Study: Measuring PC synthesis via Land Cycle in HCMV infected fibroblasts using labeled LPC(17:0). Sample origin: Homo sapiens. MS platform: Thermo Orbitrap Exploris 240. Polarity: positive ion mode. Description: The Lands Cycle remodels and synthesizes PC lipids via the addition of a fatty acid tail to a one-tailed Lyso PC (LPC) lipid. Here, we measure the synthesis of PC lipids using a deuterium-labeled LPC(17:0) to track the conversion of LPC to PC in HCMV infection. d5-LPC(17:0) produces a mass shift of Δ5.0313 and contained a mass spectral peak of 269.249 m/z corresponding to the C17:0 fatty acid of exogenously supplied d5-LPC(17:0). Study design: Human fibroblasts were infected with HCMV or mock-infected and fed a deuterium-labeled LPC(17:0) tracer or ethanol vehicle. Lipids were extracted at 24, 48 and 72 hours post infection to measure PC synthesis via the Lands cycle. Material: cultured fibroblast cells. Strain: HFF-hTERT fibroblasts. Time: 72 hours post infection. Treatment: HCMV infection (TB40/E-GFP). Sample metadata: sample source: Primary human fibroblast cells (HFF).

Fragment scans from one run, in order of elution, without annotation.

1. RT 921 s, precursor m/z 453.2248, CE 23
81.0699 (6%) / 89.0322 (3%) / 95.0855 (4%) /
99.8681 (3%) / 127.1117 (5%) / 127.9681 (3%) /
137.1324 (3%) / 144.8258 (3%) / 183.1747 (6%) /
384.3376 (3%) / 453.2246 (100%)

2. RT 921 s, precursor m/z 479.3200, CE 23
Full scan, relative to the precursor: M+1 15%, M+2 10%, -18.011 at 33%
221.0699 (100%) / 230.9843 (98%)

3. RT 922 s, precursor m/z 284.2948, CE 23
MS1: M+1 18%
284.2948 (100%)

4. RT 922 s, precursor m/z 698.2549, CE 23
102.1278 (100%) / 114.9083 (18%) / 221.0844 (40%) /
239.0950 (34%) / 295.1035 (57%) / 299.0601 (19%) /
369.1226 (45%) / 405.4931 (18%) / 482.3067 (21%) /
496.0611 (25%) / 509.4563 (59%) / 537.4878 (44%) /
551.7006 (23%) / 690.2784 (19%)

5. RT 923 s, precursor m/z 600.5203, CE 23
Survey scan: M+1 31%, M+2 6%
65.1123 (63%) / 113.1583 (44%) / 202.0887 (100%) /
352.7022 (58%)

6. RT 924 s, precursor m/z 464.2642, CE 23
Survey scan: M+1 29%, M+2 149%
83.8810 (84%) / 87.9224 (92%) / 98.9422 (99%) /
104.0737 (100%)

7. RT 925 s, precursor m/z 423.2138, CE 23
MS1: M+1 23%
75.9858 (1%) / 133.0853 (1%) / 147.0123 (1%) /
148.1029 (1%) / 368.8347 (1%) / 423.2141 (100%)

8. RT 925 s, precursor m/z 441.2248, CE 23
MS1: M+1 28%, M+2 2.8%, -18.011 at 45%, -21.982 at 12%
441.2245 (100%) / 441.2917 (7%)

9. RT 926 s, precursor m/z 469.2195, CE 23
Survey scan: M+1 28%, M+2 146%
76.9417 (3%) / 90.0629 (3%) / 112.8958 (3%) /
115.0586 (3%) / 136.9803 (2%) / 400.9751 (3%) /
404.9836 (3%) / 418.7053 (3%) / 427.4112 (3%) /
469.2195 (100%)

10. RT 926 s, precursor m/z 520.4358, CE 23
65.0516 (100%) / 129.8265 (70%) / 147.1177 (73%) /
261.0129 (79%) / 284.9084 (94%)

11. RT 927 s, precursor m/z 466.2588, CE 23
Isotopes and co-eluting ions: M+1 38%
50.3994 (72%) / 53.6378 (60%) / 57.2389 (60%) /
62.5632 (73%) / 69.4342 (58%) / 86.3337 (67%) /
103.0288 (55%) / 116.6508 (66%) / 173.5556 (58%) /
177.3318 (59%) / 224.3401 (65%) / 251.3810 (68%) /
268.4915 (64%) / 381.1668 (100%)

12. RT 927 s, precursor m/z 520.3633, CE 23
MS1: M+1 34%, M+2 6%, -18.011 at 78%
64.0882 (82%) / 98.8893 (82%) / 112.0862 (78%) /
115.1223 (100%) / 117.8750 (88%) / 121.9446 (85%) /
461.9040 (91%)

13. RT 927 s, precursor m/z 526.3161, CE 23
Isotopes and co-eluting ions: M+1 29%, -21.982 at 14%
79.0264 (14%) / 107.9669 (23%) / 133.0858 (20%) /
327.2018 (38%) / 378.1695 (14%) / 386.2251 (16%) /
392.9052 (15%) / 441.2246 (100%)

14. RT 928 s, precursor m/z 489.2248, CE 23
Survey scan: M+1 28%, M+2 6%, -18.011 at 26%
53.0093 (1%) / 215.1442 (1%) / 226.1130 (1%) /
377.1877 (1%) / 377.9194 (1%) / 433.2499 (2%) /
489.2249 (100%)

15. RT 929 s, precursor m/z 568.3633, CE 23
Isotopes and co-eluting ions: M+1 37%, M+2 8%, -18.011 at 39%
80.0106 (27%) / 80.9474 (34%) / 107.8694 (30%) /
128.8600 (36%) / 483.2719 (100%)

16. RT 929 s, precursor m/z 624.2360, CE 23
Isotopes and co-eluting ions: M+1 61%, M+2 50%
201.8820 (74%) / 232.8220 (78%) / 239.0944 (100%) /
317.8481 (63%) / 323.9515 (69%) / 614.6070 (70%)

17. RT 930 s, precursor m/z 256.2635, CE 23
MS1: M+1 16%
256.2632 (100%)

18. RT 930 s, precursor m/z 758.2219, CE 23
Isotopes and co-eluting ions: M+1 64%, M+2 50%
149.0450 (11%) / 167.0559 (11%) / 221.0848 (18%) /
225.0432 (7%) / 239.0954 (15%) / 281.0509 (42%) /
295.1038 (7%) / 299.0618 (100%) / 341.0169 (15%) /
355.0703 (43%) / 359.0280 (32%) / 415.0369 (43%) /
429.0888 (62%) / 503.1078 (59%)

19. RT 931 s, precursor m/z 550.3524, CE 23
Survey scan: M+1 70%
135.9687 (90%) / 163.9507 (98%) / 185.1759 (87%) /
234.2832 (87%) / 300.7202 (100%)

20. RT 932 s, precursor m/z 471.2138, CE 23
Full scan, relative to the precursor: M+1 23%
127.9120 (2%) / 166.8519 (2%) / 182.9036 (2%) /
237.1328 (3%) / 282.7327 (3%) / 316.9687 (2%) /
471.2144 (100%)

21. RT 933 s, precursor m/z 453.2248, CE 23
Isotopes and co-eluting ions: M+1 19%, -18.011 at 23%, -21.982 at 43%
57.0698 (4%) / 71.0855 (4%) / 81.0180 (3%) /
81.0698 (8%) / 95.0856 (4%) / 99.0802 (4%) /
109.1011 (4%) / 135.9517 (3%) / 155.1427 (6%) /
157.8820 (3%) / 308.9323 (3%) / 407.8856 (3%) /
453.2245 (100%)

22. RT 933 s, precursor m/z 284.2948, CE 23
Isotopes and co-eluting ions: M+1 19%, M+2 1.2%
284.2945 (100%)

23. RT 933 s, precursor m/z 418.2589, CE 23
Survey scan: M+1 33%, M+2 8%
70.0995 (66%) / 75.8825 (69%) / 76.0256 (54%) /
86.0973 (63%) / 142.0213 (76%) / 145.9000 (63%) /
320.0869 (69%) / 328.4017 (62%) / 418.2601 (100%)

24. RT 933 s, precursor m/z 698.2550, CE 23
102.1276 (100%) / 158.0131 (23%) / 221.0843 (29%) /
239.0957 (35%) / 295.1034 (44%) / 298.8799 (23%) /
299.0622 (27%) / 369.1214 (42%) / 377.3271 (23%) /
433.3575 (26%) / 509.4572 (32%) / 537.4883 (43%)

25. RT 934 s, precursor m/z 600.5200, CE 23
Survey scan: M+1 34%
72.9961 (78%) / 78.9797 (82%) / 89.0598 (100%) /
91.8689 (78%) / 102.0303 (84%) / 107.9381 (91%) /
133.9637 (89%) / 195.0092 (80%) / 203.1009 (88%) /
545.7230 (82%) / 575.6033 (93%)

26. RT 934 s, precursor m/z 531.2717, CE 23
92.8813 (3%) / 153.0223 (3%) / 165.9897 (3%) /
180.8717 (3%) / 201.8171 (3%) / 230.1831 (3%) /
267.1788 (4%) / 425.2924 (3%) / 486.7686 (3%) /
531.2715 (100%)

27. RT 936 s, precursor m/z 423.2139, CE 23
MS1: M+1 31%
61.9404 (1%) / 89.0596 (2%) / 91.8859 (1%) /
93.9528 (1%) / 150.1255 (1%) / 257.8919 (1%) /
282.3251 (1%) / 332.2262 (1%) / 367.0731 (1%) /
378.9507 (1%) / 423.2139 (100%)

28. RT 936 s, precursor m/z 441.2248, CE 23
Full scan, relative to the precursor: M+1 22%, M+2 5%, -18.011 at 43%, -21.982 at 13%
64.9775 (1%) / 441.2244 (100%)

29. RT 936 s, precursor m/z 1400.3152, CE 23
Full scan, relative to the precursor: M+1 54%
144.9217 (61%) / 148.1709 (53%) / 149.1327 (100%) /
154.1958 (51%) / 305.9035 (54%) / 325.3012 (52%) /
363.8224 (55%) / 437.4734 (56%) / 689.6890 (60%) /
1100.9493 (73%)

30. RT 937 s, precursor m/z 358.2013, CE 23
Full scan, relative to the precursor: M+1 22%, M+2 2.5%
64.0933 (30%) / 358.2009 (100%)

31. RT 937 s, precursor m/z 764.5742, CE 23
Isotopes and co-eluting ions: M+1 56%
85.1012 (5%) / 102.1277 (100%) / 119.8814 (5%) /
169.8161 (5%) / 176.1550 (5%) / 176.1998 (5%) /
367.8951 (6%) / 607.3927 (10%) / 663.4556 (18%) /
764.5646 (5%)

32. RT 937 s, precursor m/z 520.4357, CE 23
56.1895 (59%) / 59.2028 (58%) / 62.7839 (80%) /
71.3009 (59%) / 109.4107 (61%) / 112.6685 (100%) /
117.4714 (61%) / 145.7823 (65%) / 172.8616 (66%)

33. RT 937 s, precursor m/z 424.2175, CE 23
61.9544 (4%) / 70.0841 (5%) / 93.9560 (4%) /
119.8649 (4%) / 128.0005 (4%) / 129.0784 (4%) /
130.1146 (4%) / 155.1430 (4%) / 164.8389 (4%) /
169.1386 (4%) / 202.0655 (8%) / 303.7563 (4%) /
395.0700 (4%) / 424.2171 (100%)

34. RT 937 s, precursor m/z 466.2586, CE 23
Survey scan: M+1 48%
71.9894 (53%) / 107.9668 (94%) / 141.9546 (61%) /
272.7285 (59%) / 381.1672 (100%) / 408.6775 (57%) /
459.0481 (63%)

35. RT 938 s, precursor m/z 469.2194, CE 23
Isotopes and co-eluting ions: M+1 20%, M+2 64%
295.2600 (3%) / 296.1966 (3%) / 469.2194 (100%)

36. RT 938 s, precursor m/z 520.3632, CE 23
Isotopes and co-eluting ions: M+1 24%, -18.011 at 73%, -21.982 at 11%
77.0816 (91%) / 92.9539 (97%) / 276.8420 (100%)

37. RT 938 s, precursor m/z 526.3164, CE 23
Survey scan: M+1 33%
107.9670 (20%) / 133.0859 (20%) / 286.8557 (15%) /
327.2014 (31%) / 441.2253 (100%)

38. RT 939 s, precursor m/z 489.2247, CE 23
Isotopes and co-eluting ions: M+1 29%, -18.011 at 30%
105.9805 (1%) / 117.9899 (1%) / 171.9891 (1%) /
185.9362 (1%) / 202.0653 (1%) / 377.1897 (1%) /
400.9853 (1%) / 433.2500 (1%) / 489.2251 (100%)

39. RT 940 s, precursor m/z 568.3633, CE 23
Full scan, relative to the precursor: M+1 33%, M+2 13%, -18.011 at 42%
157.8221 (28%) / 162.9549 (29%) / 285.1925 (28%) /
483.2720 (100%)

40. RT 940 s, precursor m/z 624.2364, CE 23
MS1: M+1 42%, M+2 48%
105.9546 (88%) / 165.1975 (76%) / 177.1655 (100%) /
293.0244 (86%) / 306.2712 (94%) / 423.9278 (82%)

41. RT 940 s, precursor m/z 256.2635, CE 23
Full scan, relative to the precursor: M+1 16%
256.1854 (1%) / 256.2633 (100%)

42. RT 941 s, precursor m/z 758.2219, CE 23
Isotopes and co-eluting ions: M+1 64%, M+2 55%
149.0450 (14%) / 167.0557 (8%) / 221.0846 (16%) /
225.0434 (13%) / 239.0946 (27%) / 281.0505 (49%) /
295.1036 (8%) / 299.0616 (100%) / 355.0704 (45%) /
359.0286 (33%) / 415.0366 (49%) / 429.0883 (62%) /
503.1073 (68%) / 758.2219 (10%)

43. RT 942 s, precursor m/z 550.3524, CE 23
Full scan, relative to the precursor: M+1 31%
118.0205 (82%) / 125.9748 (87%) / 220.0502 (100%) /
481.3482 (95%)

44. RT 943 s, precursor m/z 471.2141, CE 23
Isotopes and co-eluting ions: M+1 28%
78.0932 (3%) / 80.0522 (2%) / 89.0595 (2%) /
93.8591 (3%) / 115.9041 (2%) / 304.7597 (2%) /
405.3214 (6%) / 471.2139 (100%)

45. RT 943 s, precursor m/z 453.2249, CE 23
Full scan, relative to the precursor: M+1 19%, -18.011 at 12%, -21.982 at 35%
57.0698 (4%) / 81.0699 (5%) / 89.0596 (3%) /
109.1010 (3%) / 127.1115 (3%) / 130.8615 (3%) /
151.8682 (3%) / 155.1427 (5%) / 183.1740 (5%) /
191.1358 (3%) / 211.2054 (4%) / 282.8681 (3%) /
285.7154 (3%) / 453.2245 (100%)

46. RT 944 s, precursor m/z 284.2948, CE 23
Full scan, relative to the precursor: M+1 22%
284.2946 (100%)

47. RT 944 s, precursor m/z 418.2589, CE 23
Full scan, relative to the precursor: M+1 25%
58.0480 (85%) / 170.8007 (84%) / 272.1195 (100%) /
278.7565 (79%) / 416.0872 (85%)

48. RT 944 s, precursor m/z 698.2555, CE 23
85.0976 (20%) / 102.1276 (100%) / 106.9557 (17%) /
221.0849 (48%) / 225.0430 (21%) / 239.0945 (44%) /
295.1033 (49%) / 369.1216 (37%) / 384.2697 (19%) /
447.8287 (18%) / 463.3972 (17%) / 509.4567 (38%) /
537.4896 (17%) / 548.9053 (18%)

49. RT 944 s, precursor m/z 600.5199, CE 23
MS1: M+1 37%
67.7838 (95%) / 73.8063 (91%) / 79.2686 (94%) /
184.1063 (100%) / 216.6923 (94%) / 226.8222 (100%) /
301.8470 (95%)

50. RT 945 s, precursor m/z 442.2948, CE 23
73.0152 (22%) / 132.8222 (22%) / 157.0136 (27%) /
184.0933 (24%) / 202.0657 (41%) / 252.9583 (23%) /
375.2809 (24%) / 421.3510 (22%) / 442.3000 (100%)

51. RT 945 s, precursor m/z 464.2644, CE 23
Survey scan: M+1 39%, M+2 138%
53.9717 (75%) / 68.0695 (84%) / 96.0208 (74%) /
157.9544 (91%) / 366.2149 (90%) / 453.4059 (100%)

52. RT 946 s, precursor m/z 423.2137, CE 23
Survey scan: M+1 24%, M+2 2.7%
58.9917 (1%) / 89.0597 (1%) / 110.9047 (1%) /
423.2140 (100%)

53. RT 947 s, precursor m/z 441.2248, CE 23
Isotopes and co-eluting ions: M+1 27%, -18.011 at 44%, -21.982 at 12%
441.1907 (5%) / 441.2245 (100%) / 441.2976 (8%)

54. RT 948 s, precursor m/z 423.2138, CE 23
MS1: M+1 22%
59.0191 (100%) / 74.9866 (90%) / 83.8967 (79%) /
133.0758 (78%) / 230.2204 (86%) / 379.7545 (78%)

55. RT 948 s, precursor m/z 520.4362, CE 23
59.0620 (85%) / 189.9130 (100%) / 254.2927 (91%) /
384.4371 (89%) / 408.3250 (90%)

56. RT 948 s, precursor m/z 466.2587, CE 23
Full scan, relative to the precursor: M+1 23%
50.0485 (76%) / 70.9509 (72%) / 335.0974 (72%) /
381.1669 (100%) / 422.1707 (74%)

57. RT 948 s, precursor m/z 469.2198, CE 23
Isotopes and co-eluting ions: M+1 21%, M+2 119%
54.0484 (2%) / 55.9000 (3%) / 122.0215 (3%) /
215.2299 (3%) / 318.3089 (3%) / 469.2193 (100%)

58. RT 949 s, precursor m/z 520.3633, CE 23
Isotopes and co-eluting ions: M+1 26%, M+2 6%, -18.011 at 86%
58.6586 (75%) / 78.6137 (83%) / 86.5939 (89%) /
120.4085 (80%) / 165.3024 (85%) / 228.4642 (100%) /
239.5015 (75%) / 310.4315 (98%) / 435.1839 (90%) /
505.1187 (76%)

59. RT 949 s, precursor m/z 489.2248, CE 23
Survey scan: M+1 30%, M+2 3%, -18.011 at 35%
80.0119 (1%) / 167.0575 (1%) / 174.1662 (1%) /
176.0809 (1%) / 201.0709 (1%) / 202.0655 (1%) /
246.0037 (1%) / 272.2971 (1%) / 296.9241 (1%) /
433.2502 (2%) / 489.2247 (100%)

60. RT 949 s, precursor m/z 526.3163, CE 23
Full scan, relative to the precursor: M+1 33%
63.0486 (19%) / 89.0598 (25%) / 107.9668 (28%) /
145.1043 (16%) / 162.1332 (17%) / 225.9061 (21%) /
242.8071 (19%) / 327.1998 (36%) / 401.3039 (16%) /
441.2241 (100%)

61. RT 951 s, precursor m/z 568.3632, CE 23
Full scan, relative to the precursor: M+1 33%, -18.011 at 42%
70.9150 (19%) / 73.1059 (23%) / 135.0367 (18%) /
347.0351 (21%) / 349.0572 (18%) / 390.7357 (22%) /
422.4155 (20%) / 483.2717 (100%) / 511.0853 (24%)

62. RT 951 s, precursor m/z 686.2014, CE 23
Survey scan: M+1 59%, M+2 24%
202.0660 (10%) / 221.0847 (14%) / 225.0437 (10%) /
239.0951 (17%) / 299.0620 (9%) / 355.0701 (31%) /
356.0705 (20%) / 357.0690 (27%) / 359.0287 (22%) /
361.0270 (25%) / 429.0893 (53%) / 430.0894 (43%) /
431.0867 (100%) / 686.2036 (18%)

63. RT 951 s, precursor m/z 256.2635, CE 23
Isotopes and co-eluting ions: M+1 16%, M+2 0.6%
256.1865 (1%) / 256.2633 (100%)

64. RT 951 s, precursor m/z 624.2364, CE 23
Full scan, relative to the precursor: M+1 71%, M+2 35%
67.1000 (52%) / 98.1030 (43%) / 189.0058 (46%) /
239.0950 (100%) / 369.1214 (59%) / 578.1447 (50%) /
624.2338 (47%)

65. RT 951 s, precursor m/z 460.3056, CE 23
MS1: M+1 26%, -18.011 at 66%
64.0437 (86%) / 86.0157 (86%) / 94.8913 (100%) /
134.8704 (83%) / 157.9558 (86%) / 229.8037 (91%) /
246.1010 (83%) / 415.2900 (89%) / 460.3091 (99%)

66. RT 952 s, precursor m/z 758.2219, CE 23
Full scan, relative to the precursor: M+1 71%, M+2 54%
149.0447 (15%) / 167.0555 (10%) / 221.0839 (16%) /
225.0431 (8%) / 239.0949 (22%) / 281.0509 (36%) /
299.0617 (100%) / 341.0190 (12%) / 355.0704 (36%) /
359.0289 (33%) / 415.0369 (38%) / 429.0891 (51%) /
503.1072 (60%) / 758.2211 (11%)

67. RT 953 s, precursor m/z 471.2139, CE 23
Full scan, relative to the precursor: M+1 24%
67.9580 (2%) / 87.0163 (2%) / 156.1656 (2%) /
159.1060 (3%) / 237.1334 (3%) / 237.8460 (2%) /
264.7519 (3%) / 471.2143 (100%)

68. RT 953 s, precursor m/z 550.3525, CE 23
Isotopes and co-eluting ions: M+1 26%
188.2131 (88%) / 224.7645 (77%) / 225.8329 (86%) /
353.2549 (94%) / 363.9071 (100%) / 366.8242 (85%)

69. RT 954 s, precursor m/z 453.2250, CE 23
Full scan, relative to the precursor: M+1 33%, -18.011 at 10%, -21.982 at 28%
53.9591 (3%) / 57.0699 (5%) / 71.0855 (5%) /
81.0698 (6%) / 81.1118 (3%) / 95.0855 (3%) /
98.8725 (3%) / 143.9136 (3%) / 155.1432 (4%) /
183.1743 (6%) / 320.2667 (3%) / 327.8673 (3%) /
445.6932 (4%) / 453.2246 (100%)

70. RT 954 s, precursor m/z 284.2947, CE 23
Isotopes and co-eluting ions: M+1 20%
284.2945 (100%)

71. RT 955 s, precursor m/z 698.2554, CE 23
102.1278 (100%) / 133.9205 (16%) / 221.0851 (30%) /
239.0949 (38%) / 295.1034 (49%) / 299.0637 (17%) /
302.9771 (15%) / 369.1227 (34%) / 381.1950 (17%) /
402.4908 (18%) / 425.3609 (25%) / 509.4536 (36%) /
537.4872 (20%)

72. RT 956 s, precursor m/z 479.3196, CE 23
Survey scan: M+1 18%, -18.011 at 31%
55.9468 (55%) / 145.0454 (70%) / 202.0901 (100%) /
320.1190 (59%) / 350.0722 (61%) / 361.8857 (62%) /
412.9063 (59%) / 421.1572 (72%)

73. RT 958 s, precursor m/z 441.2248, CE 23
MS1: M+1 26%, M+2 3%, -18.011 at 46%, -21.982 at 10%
441.1911 (5%) / 441.2243 (100%) / 441.2974 (7%)

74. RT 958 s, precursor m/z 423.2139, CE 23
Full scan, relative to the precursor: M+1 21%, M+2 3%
66.0602 (1%) / 73.0016 (1%) / 89.0478 (1%) /
380.3603 (1%) / 410.2103 (1%) / 423.2140 (100%)

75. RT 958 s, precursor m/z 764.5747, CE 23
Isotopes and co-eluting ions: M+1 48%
102.1277 (100%) / 118.9833 (5%) / 130.0736 (4%) /
133.9134 (4%) / 551.3333 (7%) / 607.3912 (8%) /
663.4529 (20%) / 698.3456 (5%)

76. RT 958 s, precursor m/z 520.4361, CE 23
273.2503 (90%) / 327.1030 (90%) / 504.6057 (100%)

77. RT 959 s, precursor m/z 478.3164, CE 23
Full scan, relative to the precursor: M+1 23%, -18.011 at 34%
60.0522 (84%) / 68.0071 (92%) / 76.9064 (87%) /
138.0238 (100%) / 235.8179 (86%) / 258.0225 (85%) /
379.4316 (82%)

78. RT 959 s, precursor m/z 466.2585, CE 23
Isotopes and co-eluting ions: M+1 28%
118.0612 (51%) / 180.0940 (49%) / 246.9608 (46%) /
256.9294 (56%) / 381.1669 (100%) / 388.8872 (47%) /
396.8831 (55%) / 433.9253 (49%)

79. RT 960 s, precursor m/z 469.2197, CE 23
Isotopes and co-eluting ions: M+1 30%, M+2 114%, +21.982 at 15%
157.1637 (3%) / 182.0086 (3%) / 230.2296 (3%) /
469.2195 (100%)

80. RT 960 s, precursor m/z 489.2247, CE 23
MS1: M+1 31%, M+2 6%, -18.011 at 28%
94.9999 (1%) / 152.0092 (1%) / 156.9569 (1%) /
291.0014 (1%) / 306.2412 (1%) / 318.2724 (1%) /
377.1867 (2%) / 433.2497 (2%) / 489.2249 (100%)

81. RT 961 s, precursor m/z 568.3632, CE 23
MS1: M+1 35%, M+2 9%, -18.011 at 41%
62.9752 (18%) / 102.0699 (20%) / 159.9484 (19%) /
178.9884 (18%) / 388.3545 (20%) / 462.6542 (23%) /
483.2704 (100%) / 514.6149 (19%)

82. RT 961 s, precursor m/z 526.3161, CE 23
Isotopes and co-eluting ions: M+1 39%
74.9069 (17%) / 81.0291 (14%) / 86.9098 (13%) /
107.9668 (25%) / 118.0004 (15%) / 133.0859 (17%) /
168.9607 (15%) / 327.2009 (38%) / 435.8127 (15%) /
441.2241 (100%)

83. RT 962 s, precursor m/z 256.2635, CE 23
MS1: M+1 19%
256.2632 (100%)

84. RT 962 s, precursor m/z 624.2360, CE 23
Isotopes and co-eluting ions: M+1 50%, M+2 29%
79.8794 (67%) / 129.9045 (71%) / 239.0944 (92%) /
295.1045 (73%) / 369.1229 (100%) / 520.7020 (74%) /
557.5960 (83%)

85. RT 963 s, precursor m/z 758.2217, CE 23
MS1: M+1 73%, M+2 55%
149.0451 (11%) / 167.0558 (10%) / 221.0851 (15%) /
225.0427 (9%) / 239.0945 (21%) / 281.0507 (34%) /
299.0616 (100%) / 341.0193 (13%) / 355.0699 (53%) /
359.0280 (35%) / 415.0374 (34%) / 429.0885 (62%) /
503.1075 (53%) / 758.2153 (7%)

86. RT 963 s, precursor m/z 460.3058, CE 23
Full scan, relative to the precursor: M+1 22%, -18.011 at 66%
55.8871 (97%) / 56.4292 (81%) / 60.2608 (93%) /
65.3058 (81%) / 84.4216 (94%) / 84.5642 (84%) /
85.2846 (93%) / 133.6986 (80%) / 139.3246 (80%) /
142.1627 (100%) / 193.9544 (80%) / 240.4724 (91%)

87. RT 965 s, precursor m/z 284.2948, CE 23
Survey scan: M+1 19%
284.2945 (100%)

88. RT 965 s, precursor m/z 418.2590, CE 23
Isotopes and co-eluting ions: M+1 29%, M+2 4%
57.9400 (63%) / 146.8118 (65%) / 153.8411 (72%) /
410.9085 (66%) / 418.2589 (100%)

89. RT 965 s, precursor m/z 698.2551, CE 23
102.1277 (100%) / 149.0347 (17%) / 209.7892 (18%) /
214.1000 (20%) / 221.0848 (43%) / 239.0940 (37%) /
295.1037 (68%) / 369.1216 (22%) / 481.4250 (28%) /
487.1878 (19%) / 509.4581 (50%) / 512.2132 (22%) /
537.4914 (19%)

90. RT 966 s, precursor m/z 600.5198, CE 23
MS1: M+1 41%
89.0597 (90%) / 127.8710 (69%) / 185.0372 (76%) /
186.8133 (79%) / 196.1981 (72%) / 366.8083 (75%) /
391.3854 (79%) / 415.2553 (100%) / 495.8232 (74%)

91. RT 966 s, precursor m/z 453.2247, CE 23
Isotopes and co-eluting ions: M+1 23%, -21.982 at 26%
57.0699 (4%) / 60.9800 (4%) / 73.0161 (3%) /
81.0030 (3%) / 81.0697 (8%) / 109.1014 (3%) /
127.1118 (5%) / 155.1429 (3%) / 183.1741 (5%) /
453.2245 (100%)
